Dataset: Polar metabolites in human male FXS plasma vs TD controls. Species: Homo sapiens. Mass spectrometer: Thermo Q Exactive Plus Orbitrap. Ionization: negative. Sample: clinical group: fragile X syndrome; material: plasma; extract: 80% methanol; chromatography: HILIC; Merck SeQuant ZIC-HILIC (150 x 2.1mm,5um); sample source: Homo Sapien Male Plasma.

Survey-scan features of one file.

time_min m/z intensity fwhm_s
8.32 319.104 1.1e5 6
8.32 395.131 9.7e4 6
8.32 144.066 9.6e4 24
8.32 497.083 9.1e4 6
8.32 169.061 8.8e4 10
8.32 248.080 8.5e4 38
8.32 109.028 7.7e4 7
8.32 431.142 7.6e4 3
8.32 449.000 7.6e4 4
8.32 412.991 6.8e4 4
8.33 343.995 7.3e5 4
8.33 339.200 4.6e5 9
8.33 297.153 4.5e5 7
8.33 265.148 2.8e5 37
8.33 231.062 1.4e5 5
8.33 336.899 1.2e5 6
8.33 484.880 1.2e5 17
8.33 293.045 1.1e5 4
8.33 567.088 1.1e5 4
8.33 431.002 9.9e4 4
8.33 299.025 9.4e4 6
8.33 499.150 6.9e4 4
8.35 188.056 6.6e5 7
8.35 152.001 6.1e5 18
8.35 135.944 5.6e5 7
8.35 122.975 4.9e5 9
8.35 191.019 3.1e5 9
8.35 232.028 2.8e5 9
8.35 137.939 2.7e5 6
8.35 168.029 2.5e5 7
8.35 135.011 2.0e5 37
8.35 243.062 1.6e5 12
8.35 152.034 1.3e5 11
8.35 342.998 1.3e5 7
8.35 236.056 1.2e5 10
8.35 208.028 1.2e5 7
8.35 454.046 1.1e5 11
8.35 134.017 1.1e5 10
8.35 133.040 9.5e4 6
8.35 133.991 8.7e4 6
